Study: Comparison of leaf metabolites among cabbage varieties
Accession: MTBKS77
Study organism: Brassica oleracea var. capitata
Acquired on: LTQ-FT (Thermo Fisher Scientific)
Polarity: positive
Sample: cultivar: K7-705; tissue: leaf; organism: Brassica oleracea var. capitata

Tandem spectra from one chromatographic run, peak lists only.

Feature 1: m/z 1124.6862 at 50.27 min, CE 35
HIGH (above 50% of base peak) at m/z 1066.6145.
MID (15-50%) at m/z 1065.6008 / 1106.6334.
LOW (below 15%) at m/z 994.5338 / 995.5502 / 1038.5719 / 1067.7130 / 1095.7970 / 1096.6644 / 1105.6538.

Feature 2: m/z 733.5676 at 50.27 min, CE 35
HIGH (above 50% of base peak) at m/z 571.4410 / 621.5367.
MID (15-50%) at m/z 570.6095.
LOW (below 15%) at m/z 307.3772 / 453.1390 / 477.4136 / 508.9887 / 519.9772 / 552.6905 / 553.5228 / 563.3745 / 576.6448 / 598.8934 / 599.5346 / 620.7808 / 645.1181 / 664.6633 / 697.6212 / 702.5165 / 715.0788 / 716.0020.

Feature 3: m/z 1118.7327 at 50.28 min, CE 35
HIGH (above 50% of base peak) at m/z 1091.8096.
MID (15-50%) at m/z 588.6542 / 781.3879 / 799.4269 / 1005.6869 / 1008.5876 / 1075.5852 / 1089.6248 / 1090.8600.
LOW (below 15%) at m/z 602.4121 / 603.4038 / 643.3026 / 668.5966 / 717.4864 / 768.4265 / 778.5981 / 828.4692 / 833.8668 / 839.1132 / 877.3347 / 909.6877 / 911.6639 / 962.5250 / 975.0767 / 980.6261 / 987.7971 / 994.4187 / 1099.3109.

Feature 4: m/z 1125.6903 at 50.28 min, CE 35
HIGH (above 50% of base peak) at m/z 1067.6006.
MID (15-50%) at m/z 1066.5206 / 1107.6842.
LOW (below 15%) at m/z 995.6370 / 996.5969 / 1039.6155 / 1097.7499 / 1106.7585.

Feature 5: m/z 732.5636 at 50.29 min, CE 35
HIGH (above 50% of base peak) at m/z 570.4641.
LOW (below 15%) at m/z 552.4839 / 569.8364 / 575.5045 / 620.5176.

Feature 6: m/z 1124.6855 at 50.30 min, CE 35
HIGH (above 50% of base peak) at m/z 1065.6289 / 1066.6055.
MID (15-50%) at m/z 1105.6135 / 1106.6316.
LOW (below 15%) at m/z 863.5107 / 994.5551 / 995.5854 / 1037.5820 / 1038.6246 / 1095.6376 / 1096.6206.

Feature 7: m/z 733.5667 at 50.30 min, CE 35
HIGH (above 50% of base peak) at m/z 571.3535 / 621.3962.
MID (15-50%) at m/z 570.4551.
LOW (below 15%) at m/z 421.2087 / 429.3343 / 451.3113 / 463.1560 / 552.9800 / 553.6905 / 599.5528 / 619.3803 / 635.5816 / 647.3642 / 674.4473 / 700.9653 / 715.1605 / 716.1828.

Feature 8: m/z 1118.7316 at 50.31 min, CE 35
HIGH (above 50% of base peak) at m/z 1091.5526.
MID (15-50%) at m/z 948.6064 / 962.4104.
LOW (below 15%) at m/z 543.3419 / 587.2152 / 601.2327 / 653.9810 / 687.3361 / 693.8429 / 722.5836 / 751.8401 / 763.5396 / 768.5114 / 799.7470 / 866.8135 / 880.0867 / 896.5605 / 951.3455 / 984.6107 / 1002.9698 / 1006.3218 / 1007.7167 / 1062.0269 / 1074.9508 / 1075.5962 / 1089.6403 / 1090.5474 / 1100.6260.

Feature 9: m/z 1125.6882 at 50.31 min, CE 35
HIGH (above 50% of base peak) at m/z 1066.8140 / 1067.6663.
MID (15-50%) at m/z 1106.5953 / 1107.6676.
LOW (below 15%) at m/z 864.4238 / 865.5941 / 995.6603 / 996.6221 / 1038.5549 / 1039.6226 / 1066.0682 / 1096.6287 / 1097.6273.

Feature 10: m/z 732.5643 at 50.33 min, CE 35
HIGH (above 50% of base peak) at m/z 570.3585.
LOW (below 15%) at m/z 552.5070 / 575.5057 / 619.3879 / 620.3973.

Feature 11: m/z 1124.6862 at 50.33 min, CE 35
HIGH (above 50% of base peak) at m/z 1065.6517 / 1066.6274.
MID (15-50%) at m/z 1106.6406.
LOW (below 15%) at m/z 994.6716 / 995.6859 / 1038.6442 / 1095.6887 / 1096.6555 / 1105.6519.

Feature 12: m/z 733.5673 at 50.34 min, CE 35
HIGH (above 50% of base peak) at m/z 571.3696 / 621.4460.
MID (15-50%) at m/z 570.4344.
LOW (below 15%) at m/z 375.6698 / 471.7437 / 535.4141 / 540.3915 / 548.0759 / 553.4755 / 576.5588 / 599.5934 / 635.0301 / 673.0018 / 706.7745 / 715.3270.

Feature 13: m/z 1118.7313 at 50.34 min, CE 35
HIGH (above 50% of base peak) at m/z 1008.4958 / 1091.7822.
MID (15-50%) at m/z 602.5758 / 734.4833 / 736.4830 / 762.9699 / 892.7921 / 917.0847 / 962.6337 / 1006.8680 / 1075.5692 / 1087.7384 / 1089.5981.
LOW (below 15%) at m/z 429.4956 / 508.1291 / 586.4589 / 749.8157 / 780.4067 / 781.3453 / 784.5051 / 849.6110 / 901.4342 / 910.5787 / 912.8336 / 1002.0482 / 1022.5217 / 1034.6377 / 1090.8691.

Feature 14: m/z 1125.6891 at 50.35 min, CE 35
HIGH (above 50% of base peak) at m/z 1066.7037 / 1067.6160.
MID (15-50%) at m/z 1066.0649 / 1106.6808 / 1107.6641.
LOW (below 15%) at m/z 864.5565 / 995.6350 / 996.6791 / 1038.6978 / 1039.6760 / 1096.6997 / 1097.7262.

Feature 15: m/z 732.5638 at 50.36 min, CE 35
HIGH (above 50% of base peak) at m/z 570.3483.
LOW (below 15%) at m/z 552.5482 / 619.4963 / 620.4402.

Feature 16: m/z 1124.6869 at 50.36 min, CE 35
HIGH (above 50% of base peak) at m/z 1066.6228.
MID (15-50%) at m/z 1065.6213 / 1106.6211.
LOW (below 15%) at m/z 864.5809 / 994.5875 / 995.5869 / 1038.6959 / 1067.6703 / 1096.5796 / 1105.6486.

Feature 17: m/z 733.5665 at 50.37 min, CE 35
HIGH (above 50% of base peak) at m/z 571.2635 / 621.4421.
LOW (below 15%) at m/z 453.3862 / 455.1088 / 553.5678 / 571.8867 / 576.5838 / 579.2118 / 599.2219 / 635.3443 / 715.8277.

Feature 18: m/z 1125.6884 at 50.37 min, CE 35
HIGH (above 50% of base peak) at m/z 1066.7886 / 1067.6816.
MID (15-50%) at m/z 1106.6423 / 1107.6730.
LOW (below 15%) at m/z 995.6653 / 996.6655 / 1038.5974 / 1039.6003 / 1066.0591 / 1096.6385 / 1097.7654.

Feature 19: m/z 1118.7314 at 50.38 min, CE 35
HIGH (above 50% of base peak) at m/z 1089.8113 / 1091.6377.
MID (15-50%) at m/z 605.4779 / 687.1245 / 719.1494 / 735.2341 / 790.4315 / 807.1913 / 816.9670 / 820.7733 / 833.5170 / 877.4728 / 880.5343 / 884.4102 / 894.5968 / 930.7328 / 962.8591 / 971.6368 / 976.3849 / 985.5471 / 1000.8254 / 1008.6699 / 1020.2993 / 1060.9280 / 1074.8083 / 1075.6119.
LOW (below 15%) at m/z 852.6758 / 928.3875.

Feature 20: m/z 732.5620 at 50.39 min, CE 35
HIGH (above 50% of base peak) at m/z 570.3087.
LOW (below 15%) at m/z 552.5090 / 575.3506 / 619.4034 / 620.3741 / 714.4716.

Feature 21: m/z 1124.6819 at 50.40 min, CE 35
HIGH (above 50% of base peak) at m/z 1065.6772 / 1066.6194.
MID (15-50%) at m/z 1105.6354 / 1106.6223.
LOW (below 15%) at m/z 863.5425 / 994.5442 / 995.6478 / 1037.6155 / 1038.6343 / 1067.5029 / 1095.6523 / 1096.6489.

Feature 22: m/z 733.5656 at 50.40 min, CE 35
HIGH (above 50% of base peak) at m/z 571.5181 / 621.3821.
MID (15-50%) at m/z 570.6254.
LOW (below 15%) at m/z 298.3232 / 356.1788 / 463.2803 / 469.3383 / 535.6170 / 552.4553 / 553.4166 / 576.4858 / 599.6956 / 688.0667 / 697.7332 / 715.2806 / 716.1228.

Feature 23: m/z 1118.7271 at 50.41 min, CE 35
HIGH (above 50% of base peak) at m/z 1091.7762.
MID (15-50%) at m/z 804.7166 / 845.4448 / 876.5967 / 910.6752 / 916.3971 / 962.3627 / 989.7477 / 1008.7407 / 1013.5566 / 1075.0555 / 1089.8185 / 1090.8928.
LOW (below 15%) at m/z 399.2654 / 521.5310 / 586.4220 / 763.4587 / 764.4919 / 779.7767 / 799.3019 / 920.8844 / 947.5260 / 976.6240 / 985.5339 / 1007.5024 / 1061.7369 / 1075.7012 / 1082.5098.

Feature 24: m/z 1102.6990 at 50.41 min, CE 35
HIGH (above 50% of base peak) at m/z 665.2599 / 666.2910 / 1084.7070.
MID (15-50%) at m/z 485.3805 / 486.3233 / 647.2876 / 648.2983 / 892.4591 / 1044.6814 / 1083.9485.
LOW (below 15%) at m/z 339.1725 / 357.2876 / 487.2499 / 504.3919 / 515.3802 / 607.3575 / 608.4312 / 632.3882 / 713.3967 / 745.5383 / 874.7976 / 891.4850 / 893.4355 / 971.5359 / 989.1042 / 1044.0214 / 1073.9941 / 1074.8625.

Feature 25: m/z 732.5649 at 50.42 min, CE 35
HIGH (above 50% of base peak) at m/z 570.3373.
LOW (below 15%) at m/z 552.5023 / 575.5950 / 620.4119 / 714.6828.

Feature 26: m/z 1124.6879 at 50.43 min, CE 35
HIGH (above 50% of base peak) at m/z 1065.6501 / 1066.6494.
MID (15-50%) at m/z 1105.7256 / 1106.6675.
LOW (below 15%) at m/z 863.4915 / 864.5022 / 994.5605 / 995.6395 / 1037.6387 / 1038.6531 / 1095.6046 / 1096.6277.

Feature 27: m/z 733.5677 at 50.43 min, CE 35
HIGH (above 50% of base peak) at m/z 571.4749 / 621.5428.
MID (15-50%) at m/z 570.3125.
LOW (below 15%) at m/z 319.7588 / 385.1434 / 451.3691 / 521.4121 / 549.5221 / 553.5955 / 576.4820 / 589.4802 / 590.5672 / 599.4432 / 612.2508 / 620.9141 / 678.2618 / 686.1791 / 715.0682.

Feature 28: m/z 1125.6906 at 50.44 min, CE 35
HIGH (above 50% of base peak) at m/z 1066.7517 / 1067.6300.
MID (15-50%) at m/z 1107.6770.
LOW (below 15%) at m/z 995.5825 / 996.6162 / 1039.5574 / 1065.8157 / 1068.6799 / 1097.6086 / 1106.6692.

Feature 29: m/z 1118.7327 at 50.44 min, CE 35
HIGH (above 50% of base peak) at m/z 1091.5835.
MID (15-50%) at m/z 910.5414 / 948.7515 / 1075.2275.
LOW (below 15%) at m/z 339.0422 / 457.1468 / 501.1588 / 654.6057 / 668.1323 / 695.5499 / 732.2710 / 736.5590 / 763.5063 / 765.6929 / 779.3901 / 872.4299 / 877.7576 / 880.2484 / 916.2749 / 920.1260 / 930.7506 / 961.8197 / 997.8574 / 1001.0736 / 1006.4526 / 1007.3517 / 1008.5300 / 1016.9440.

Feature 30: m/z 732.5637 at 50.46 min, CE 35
HIGH (above 50% of base peak) at m/z 570.4365.
LOW (below 15%) at m/z 552.5219 / 575.0040 / 575.7504 / 620.5596.

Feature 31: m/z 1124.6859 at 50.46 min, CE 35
HIGH (above 50% of base peak) at m/z 1065.6544 / 1066.6290.
MID (15-50%) at m/z 1106.6001.
LOW (below 15%) at m/z 994.5519 / 995.5840 / 1037.7086 / 1038.6436 / 1096.6700 / 1105.6377.

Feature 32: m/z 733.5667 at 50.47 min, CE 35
HIGH (above 50% of base peak) at m/z 571.5186 / 621.4249.
MID (15-50%) at m/z 570.7066.
LOW (below 15%) at m/z 375.3602 / 453.2315 / 455.2265 / 483.5500 / 553.5297 / 576.4094 / 584.2739 / 590.5635 / 599.3951 / 612.3127 / 635.6379 / 641.7427 / 673.0826 / 683.4522 / 715.0209 / 715.6833.

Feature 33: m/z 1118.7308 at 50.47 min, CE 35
HIGH (above 50% of base peak) at m/z 1090.5959 / 1091.6592.
MID (15-50%) at m/z 457.3625 / 558.5247 / 612.5611 / 654.1510 / 666.4216 / 720.8181 / 765.3135 / 799.5827 / 819.5591 / 862.5913 / 881.4326 / 896.7715 / 930.4906 / 936.8082 / 960.6460 / 996.8646 / 1007.2296 / 1008.0339 / 1008.6505 / 1022.0789 / 1047.9463 / 1073.7705 / 1074.5701 / 1075.5608 / 1089.5857.
LOW (below 15%) at m/z 784.4790.

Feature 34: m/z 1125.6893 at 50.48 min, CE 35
HIGH (above 50% of base peak) at m/z 1066.7605 / 1067.6628.
MID (15-50%) at m/z 1106.5963 / 1107.6500.
LOW (below 15%) at m/z 864.5673 / 995.6514 / 996.6757 / 1038.6331 / 1039.6365 / 1065.8925 / 1096.6813 / 1097.6599.

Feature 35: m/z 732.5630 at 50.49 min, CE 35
HIGH (above 50% of base peak) at m/z 570.3541.
LOW (below 15%) at m/z 552.4920 / 575.4759 / 620.3228 / 714.6647.

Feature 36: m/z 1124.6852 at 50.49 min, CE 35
HIGH (above 50% of base peak) at m/z 1065.7915 / 1066.6682.
MID (15-50%) at m/z 1106.6003.
LOW (below 15%) at m/z 863.5272 / 864.5244 / 899.6310 / 994.5697 / 995.5936 / 1037.7188 / 1038.6436 / 1062.7410 / 1095.6833 / 1096.6626 / 1105.6194.

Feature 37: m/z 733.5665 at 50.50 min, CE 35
HIGH (above 50% of base peak) at m/z 571.4156 / 621.4818.
MID (15-50%) at m/z 570.6406.
LOW (below 15%) at m/z 291.3619 / 445.1037 / 455.4334 / 471.4285 / 520.1105 / 521.3226 / 553.5646 / 572.9814 / 576.3803 / 599.1128 / 605.4782 / 612.3979 / 635.3611 / 641.4758 / 701.4791 / 715.7835.

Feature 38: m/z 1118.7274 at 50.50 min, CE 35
HIGH (above 50% of base peak) at m/z 1075.6124 / 1091.1106 / 1091.7253.
MID (15-50%) at m/z 491.8815 / 542.2003 / 849.7085 / 877.6277 / 962.6650 / 985.7959 / 1005.5386 / 1008.4631 / 1089.6615.
LOW (below 15%) at m/z 521.1763 / 587.4070 / 602.6721 / 640.6779 / 650.2950 / 722.3412 / 745.5253 / 750.6338 / 799.4684 / 942.2101 / 961.5116 / 971.2972 / 972.8994 / 1015.4331 / 1028.3650 / 1046.8705.

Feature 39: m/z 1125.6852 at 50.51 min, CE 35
HIGH (above 50% of base peak) at m/z 1066.6174 / 1067.6270.
MID (15-50%) at m/z 1107.6431.
LOW (below 15%) at m/z 864.5604 / 995.6416 / 996.5837 / 1039.6973 / 1097.6277 / 1106.7383.

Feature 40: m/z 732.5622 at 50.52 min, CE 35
HIGH (above 50% of base peak) at m/z 570.3624.
LOW (below 15%) at m/z 552.4539 / 575.3505 / 620.2974 / 714.1867.

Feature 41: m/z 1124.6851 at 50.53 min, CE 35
HIGH (above 50% of base peak) at m/z 1065.6838 / 1066.6440.
MID (15-50%) at m/z 1105.7932 / 1106.6689.
LOW (below 15%) at m/z 864.5432 / 994.5818 / 995.6707 / 1037.6545 / 1038.6211 / 1067.6084 / 1095.6827 / 1096.6801.

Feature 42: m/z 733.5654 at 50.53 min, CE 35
HIGH (above 50% of base peak) at m/z 571.4844 / 621.4133.
MID (15-50%) at m/z 570.5062.
LOW (below 15%) at m/z 451.2773 / 453.4507 / 454.4323 / 483.5630 / 521.3731 / 553.0199 / 553.6521 / 574.4620 / 576.3818 / 599.5692 / 613.3774 / 635.4272 / 646.0179 / 690.0207 / 715.4804 / 716.3863.

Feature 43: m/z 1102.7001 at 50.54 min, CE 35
HIGH (above 50% of base peak) at m/z 665.2175 / 666.3271 / 1084.5352.
MID (15-50%) at m/z 485.2955 / 486.3332 / 647.3115 / 648.4100 / 1044.4585.
LOW (below 15%) at m/z 339.2191 / 504.2672 / 536.2461 / 607.2130 / 608.2183 / 633.0087 / 745.2910 / 746.3465 / 747.3448 / 874.8082 / 891.4186 / 892.3888 / 893.4440 / 970.4127 / 971.4658 / 988.4436 / 989.3938 / 1043.2908 / 1074.7638 / 1083.4794.

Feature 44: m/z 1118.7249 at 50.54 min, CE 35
HIGH (above 50% of base peak) at m/z 1075.5771 / 1091.7085.
MID (15-50%) at m/z 522.3971 / 684.5402 / 765.5935 / 876.6439 / 877.6479 / 920.7792 / 962.8142 / 985.5698 / 1007.3313 / 1008.2388 / 1008.9567 / 1074.7079 / 1089.3506 / 1091.0037.
LOW (below 15%) at m/z 496.5157 / 523.9135 / 588.5116 / 653.2739 / 763.4670 / 767.4044 / 783.5785 / 802.2632 / 887.3668 / 915.6306 / 991.6685 / 1004.7117.

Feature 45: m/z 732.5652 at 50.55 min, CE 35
HIGH (above 50% of base peak) at m/z 570.3475.
LOW (below 15%) at m/z 453.7048 / 454.3160 / 519.4273 / 520.4337 / 552.4057 / 575.4402 / 589.2720 / 598.3436 / 620.3934 / 714.3502.

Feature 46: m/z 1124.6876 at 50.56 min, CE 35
HIGH (above 50% of base peak) at m/z 1065.6521 / 1066.6095.
MID (15-50%) at m/z 1105.6370 / 1106.6271.
LOW (below 15%) at m/z 863.5571 / 994.5625 / 995.5242 / 1037.7534 / 1038.7198 / 1095.5692 / 1096.6737.

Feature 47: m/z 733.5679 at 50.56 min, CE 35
HIGH (above 50% of base peak) at m/z 621.5302.
MID (15-50%) at m/z 571.3710.
LOW (below 15%) at m/z 437.4289 / 451.3424 / 453.2943 / 483.5745 / 519.3860 / 521.5505 / 553.4824 / 569.8708 / 570.7199 / 572.1036 / 576.5543 / 590.0314 / 599.4320 / 620.8079 / 622.4705 / 653.4501 / 654.6119 / 659.5215 / 683.1652 / 684.1531 / 688.1899 / 715.4178.

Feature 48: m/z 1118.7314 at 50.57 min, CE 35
HIGH (above 50% of base peak) at m/z 1091.7700.
MID (15-50%) at m/z 736.5370 / 862.4625 / 877.2750 / 914.4713 / 1008.6105 / 1075.5750.
LOW (below 15%) at m/z 486.2574 / 544.2335 / 559.4539 / 655.4797 / 719.2338 / 753.2448 / 763.2471 / 767.5753 / 778.4696 / 782.7502 / 865.6450 / 868.5662 / 872.8309 / 915.6967 / 962.5586 / 1021.8037 / 1076.1772 / 1089.6785 / 1090.6052 / 1100.5428 / 1102.6534.

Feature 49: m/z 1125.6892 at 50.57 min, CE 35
HIGH (above 50% of base peak) at m/z 1066.6594 / 1067.6222.
MID (15-50%) at m/z 1107.6680.
LOW (below 15%) at m/z 995.5472 / 996.6294 / 1039.6357 / 1065.5623 / 1096.7576 / 1097.7388 / 1106.5911.

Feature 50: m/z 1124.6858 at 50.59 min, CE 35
HIGH (above 50% of base peak) at m/z 1066.6412.
MID (15-50%) at m/z 1065.6362 / 1106.6528.
LOW (below 15%) at m/z 994.6262 / 995.6482 / 1038.7466 / 1067.5426 / 1095.6511 / 1096.6390 / 1105.6396.

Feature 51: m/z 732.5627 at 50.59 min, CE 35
HIGH (above 50% of base peak) at m/z 570.4436.
MID (15-50%) at m/z 620.4526.
LOW (below 15%) at m/z 454.4625 / 519.2648 / 520.2499 / 552.5079 / 574.4316 / 575.5538 / 589.5639 / 673.4724 / 714.2097.
